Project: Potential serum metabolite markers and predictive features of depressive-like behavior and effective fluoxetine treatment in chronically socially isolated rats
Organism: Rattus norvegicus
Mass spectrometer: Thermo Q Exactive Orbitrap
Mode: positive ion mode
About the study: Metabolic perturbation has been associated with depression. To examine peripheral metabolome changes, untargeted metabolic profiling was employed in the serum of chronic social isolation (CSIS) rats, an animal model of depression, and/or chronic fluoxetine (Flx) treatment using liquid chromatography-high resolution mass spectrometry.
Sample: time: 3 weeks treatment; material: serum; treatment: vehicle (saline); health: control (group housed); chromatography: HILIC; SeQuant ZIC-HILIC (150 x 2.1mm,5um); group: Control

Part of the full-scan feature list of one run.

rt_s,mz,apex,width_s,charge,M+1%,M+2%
686,116.107,9.5e4,10,-,-,-
689,144.102,1.5e6,13,-,-,-
689,104.992,1.1e6,23,-,-,-
689,65.013,1.0e6,23,-,-,-
689,641.883,5.5e5,20,-,-,-
689,607.889,3.9e5,20,-,-,-
689,158.971,3.8e5,23,-,-,-
689,78.094,3.2e5,16,-,-,-
689,64.019,3.1e5,26,-,-,-
689,573.895,2.9e5,13,-,-,-
689,189.123,2.3e5,10,-,-,-
689,64.002,2.2e5,20,-,-,-
689,710.371,2.0e5,23,-,-,-
689,105.051,1.7e5,13,-,-,-
689,362.896,1.7e5,20,-,-,-
689,64.026,8.6e4,23,-,-,-
689,64.023,8.5e4,26,-,-,-
693,270.977,1.6e6,29,1,5,-
693,716.877,1.5e6,16,1,15,-
693,199.990,1.5e6,23,1,6,-
693,600.881,1.4e6,20,1,11,-
693,106.039,1.3e6,23,-,-,-
693,784.865,1.3e6,16,1,20,-
693,852.852,9.1e5,20,1,14,-
693,70.541,8.6e5,13,-,-,-
693,709.870,8.5e5,16,-,-,-
693,771.351,8.0e5,13,-,-,-
693,805.344,7.7e5,16,2,68,-
693,811.850,7.3e5,20,-,-,-
693,737.358,7.1e5,20,2,58,-
693,777.858,7.1e5,16,-,-,-
693,669.370,6.6e5,20,-,-,-
693,743.863,6.5e5,16,-,-,-
693,703.364,6.2e5,16,-,-,-
693,635.376,6.1e5,16,-,-,-
693,839.338,6.0e5,16,-,-,-
693,873.332,5.7e5,16,2,56,-
693,675.876,5.6e5,20,-,-,-
693,845.844,5.1e5,20,-,-,-
693,879.837,5.0e5,13,-,-,-
693,601.382,4.5e5,16,-,-,-
693,82.026,4.3e5,20,-,-,-
693,406.952,4.3e5,29,-,-,-
693,474.939,4.3e5,29,-,-,-
693,532.894,4.0e5,16,-,-,-
693,217.104,3.9e5,46,-,-,-
693,146.019,3.6e5,16,-,-,-
693,812.352,3.2e5,20,-,-,-
693,85.649,3.0e5,13,-,-,-
693,678.900,2.9e5,26,-,-,-
693,64.011,2.8e5,23,-,-,-
693,64.010,2.6e5,23,-,-,-
693,64.022,2.6e5,13,-,-,-
693,778.358,2.6e5,16,-,-,-
693,64.020,2.5e5,23,-,-,-
693,184.094,2.5e5,23,-,-,-
693,64.029,2.4e5,16,-,-,-
693,610.914,2.4e5,29,-,-,-
693,518.321,2.3e5,23,1,32,-
693,746.888,2.2e5,29,-,-,-
693,107.727,2.1e5,20,-,-,-
693,846.346,1.9e5,13,-,-,-
693,93.203,1.9e5,16,-,-,-
693,90.730,1.9e5,23,-,-,-
693,202.990,1.8e5,29,-,-,-
693,594.919,1.7e5,13,-,-,-
693,542.321,1.5e5,26,-,-,-
693,124.724,1.2e5,16,-,-,-
693,73.733,1.1e5,26,-,-,-
693,64.008,1.1e5,20,-,-,-
693,273.167,1.1e5,36,-,-,-
693,758.868,1.0e5,23,-,-,-
693,291.166,9.8e4,16,-,-,-
693,662.906,8.8e4,23,-,-,-
693,488.871,7.5e4,29,-,-,-
693,83.021,7.2e4,23,-,-,-
696,140.068,1.5e6,20,-,-,-
696,294.932,5.9e5,23,-,-,-
696,110.027,5.1e5,10,-,-,-
696,64.020,2.3e5,29,-,-,-
696,744.365,2.3e5,20,-,-,-
696,160.076,2.2e5,13,-,-,-
696,90.980,2.2e5,23,-,-,-
696,105.031,1.4e5,23,-,-,-
696,792.861,1.4e5,20,-,-,-
696,90.981,1.3e5,23,-,-,-
696,284.330,7.4e4,72,-,-,-
696,268.961,6.1e4,29,-,-,-
699,173.078,4.2e5,89,-,-,-
699,105.047,3.1e5,26,-,-,-
699,798.875,1.4e5,16,-,-,-
699,241.081,1.4e5,132,-,-,-
699,76.039,1.3e5,23,-,-,-
699,149.018,1.2e5,20,-,-,-
699,724.874,1.1e5,20,-,-,-
699,730.891,9.7e4,20,-,-,-
699,546.352,9.4e4,62,-,-,-
703,349.980,1.7e6,13,-,-,-
703,417.968,1.6e6,10,-,-,-
703,485.955,1.4e6,10,-,-,-
